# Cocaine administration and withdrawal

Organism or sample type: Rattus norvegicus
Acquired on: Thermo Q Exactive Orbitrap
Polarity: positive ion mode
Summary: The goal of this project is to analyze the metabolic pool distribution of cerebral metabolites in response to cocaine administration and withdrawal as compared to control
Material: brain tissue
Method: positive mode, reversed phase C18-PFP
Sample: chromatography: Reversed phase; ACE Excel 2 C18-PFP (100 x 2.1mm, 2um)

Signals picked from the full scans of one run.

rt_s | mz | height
357 | 811.0 | 9.5e6
357 | 810.2 | 2.3e6
357 | 805.1 | 1.3e7
357 | 806.5 | 7.3e6
357 | 620.5 | 6.9e5
357 | 454.0 | 3.7e5
357 | 802.6 | 1.9e5
358 | 623.5 | 1.5e5
358 | 624.5 | 1.4e5
361 | 206.7 | 6.8e5
361 | 174.9 | 6.1e5
361 | 204.0 | 3.5e5
361 | 329.9 | 2.5e5
361 | 207.9 | 2.4e5
361 | 328.1 | 1.8e5
361 | 288.1 | 1.3e5
361 | 172.9 | 1.1e6
361 | 330.8 | 4.6e5
361 | 326.7 | 4.5e5
361 | 177.0 | 3.8e5
361 | 282.6 | 3.5e5
361 | 274.6 | 1.2e5
362 | 204.7 | 1.1e6
362 | 328.7 | 4.8e5
362 | 198.8 | 4.5e5
362 | 208.7 | 4.3e5
362 | 161.0 | 2.5e5
362 | 288.5 | 2.5e5
362 | 332.7 | 2.5e5
362 | 256.8 | 2.3e5
362 | 268.7 | 2.1e5
362 | 200.9 | 1.7e5
364 | 608.3 | 1.4e5
365 | 410.9 | 1.5e5
365 | 412.8 | 1.3e5
365 | 666.2 | 2.2e5
365 | 898.5 | 1.3e5
366 | 369.3 | 1.2e5
366 | 667.2 | 1.3e5
373 | 186.9 | 3.5e5
375 | 181.0 | 5.2e5
375 | 153.1 | 1.6e5
375 | 139.1 | 3.0e5
375 | 206.7 | 2.2e5
375 | 175.0 | 1.5e5
376 | 180.3 | 2.1e5
376 | 125.1 | 1.8e5
376 | 172.1 | 1.2e5
376 | 96.8 | 1.8e6
376 | 90.2 | 2.4e5
376 | 212.7 | 1.6e5
376 | 198.0 | 1.5e5
377 | 182.0 | 3.6e5
378 | 194.0 | 1.6e5
379 | 195.8 | 1.9e6
379 | 164.2 | 1.4e5
380 | 195.2 | 3.4e5
381 | 95.6 | 1.4e5
385 | 165.0 | 2.5e5
390 | 209.8 | 2.3e5
